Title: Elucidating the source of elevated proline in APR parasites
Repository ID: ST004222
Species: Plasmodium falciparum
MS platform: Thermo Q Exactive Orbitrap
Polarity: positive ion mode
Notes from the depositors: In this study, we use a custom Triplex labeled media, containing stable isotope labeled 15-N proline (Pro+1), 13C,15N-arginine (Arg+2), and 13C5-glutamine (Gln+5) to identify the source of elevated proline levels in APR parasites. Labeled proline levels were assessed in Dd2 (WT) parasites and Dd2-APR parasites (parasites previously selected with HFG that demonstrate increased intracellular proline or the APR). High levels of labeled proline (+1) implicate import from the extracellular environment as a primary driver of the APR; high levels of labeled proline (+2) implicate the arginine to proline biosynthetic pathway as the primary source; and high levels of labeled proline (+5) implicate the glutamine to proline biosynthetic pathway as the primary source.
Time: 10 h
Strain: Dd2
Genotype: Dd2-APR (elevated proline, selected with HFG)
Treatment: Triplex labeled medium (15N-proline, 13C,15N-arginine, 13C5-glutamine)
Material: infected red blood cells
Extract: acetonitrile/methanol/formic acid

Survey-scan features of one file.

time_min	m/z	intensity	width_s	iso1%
5.83	372.348	2.8e5	6	30
5.83	246.095	1.4e5	7	-
5.83	402.358	3.6e5	17	-
5.84	278.248	1.2e5	4	-
5.84	172.957	5.7e5	2	-
5.84	154.990	5.5e5	1	-
5.84	139.988	5.1e5	2	-
5.84	305.900	3.4e5	2	-
5.84	287.889	3.2e5	1	-
5.84	328.916	2.9e5	2	-
5.84	88.076	2.8e5	2	-
5.84	180.990	2.7e5	1	-
5.84	89.507	2.4e5	1	-
5.84	131.930	2.1e5	1	-
5.84	97.969	2.0e5	1	-
5.84	111.020	1.7e5	1	-
5.84	105.954	1.6e5	5	-
5.84	318.887	1.5e5	1	-
5.84	186.981	1.5e5	2	-
5.84	131.974	1.3e5	1	-
5.84	139.963	1.2e5	2	-
5.84	140.996	1.2e5	2	-
5.84	181.989	1.1e5	2	-
5.85	121.966	4.1e5	11	-
5.85	103.956	3.3e5	11	-
5.85	214.007	2.0e5	1	-
5.85	123.965	1.8e5	6	-
5.85	174.954	1.8e5	2	-
5.85	200.973	1.2e5	49	-
5.86	327.337	1.6e5	6	-
5.86	266.173	2.4e5	48	-
5.86	214.173	2.1e5	3	13
5.86	320.295	1.4e5	6	23
5.86	558.320	1.4e5	3	26
5.87	188.152	3.6e5	5	-
5.87	128.131	1.5e5	5	-
5.88	215.089	1.4e5	5	-
5.89	125.986	1.6e5	57	-
5.89	274.274	1.4e5	5	22
5.90	365.106	7.1e5	9	-
5.90	530.289	2.3e5	4	32
5.90	214.101	1.7e5	3	-
5.90	214.081	1.4e5	5	-
5.91	299.306	1.7e5	4	25
5.92	432.281	2.8e5	7	21
5.92	214.101	1.5e5	7	-
5.92	250.080	3.2e5	6	14
5.92	214.079	1.7e5	27	-
5.92	228.098	1.2e5	4	-
5.93	241.080	1.5e5	7	-
5.93	100.065	1.2e5	3	-
5.94	100.102	1.4e5	3	-
5.94	353.353	2.1e5	4	23
5.95	204.087	1.1e5	5	-
5.95	228.269	4.9e5	4	-
5.95	142.123	3.2e5	7	-
5.95	494.812	1.2e5	1	-
5.95	471.796	1.2e5	1	-
5.98	180.990	1.5e5	4	-
5.98	138.996	6.1e5	4	3
5.98	98.512	4.2e5	4	-
5.98	113.964	3.9e5	4	-
5.98	154.990	2.6e5	4	-
5.98	287.889	1.2e5	4	-
5.98	186.981	1.2e5	4	-
5.99	173.108	5.4e5	5	-
5.99	327.337	3.7e5	5	22
5.99	172.957	2.4e5	4	-
5.99	263.074	3.5e5	7	-
5.99	100.079	1.3e5	5	-
5.99	110.020	6.3e5	4	-
5.99	97.969	1.5e5	4	-
6.00	271.275	1.7e5	17	-
6.00	214.124	1.3e5	13	-
6.01	170.081	4.2e5	10	-
6.01	124.076	1.2e5	5	-
6.02	215.089	1.2e5	9	-
6.02	215.139	1.2e5	7	-
6.03	127.073	1.9e5	8	-
6.04	169.986	1.2e5	4	-
6.04	126.022	1.7e5	5	-
6.05	189.124	6.9e5	5	10
6.06	214.081	1.2e5	13	-
6.07	369.384	2.5e5	9	34
6.07	413.267	1.6e5	31	-
6.07	250.178	5.0e5	44	-
6.08	100.050	1.3e5	11	-
6.09	114.066	1.6e5	6	-
6.10	141.959	7.8e5	5	4
6.10	214.101	1.5e5	5	-
6.11	145.986	1.4e5	8	-
6.12	203.053	3.0e5	8	-
6.14	130.159	7.7e5	2	-
6.14	304.155	3.0e5	18	-
6.14	502.293	1.5e5	4	26
6.16	77.038	4.0e5	25	-
6.17	476.307	2.5e5	6	-
6.17	80.948	2.4e5	41	-
6.17	185.115	1.7e5	27	-
6.17	164.930	2.0e5	35	-
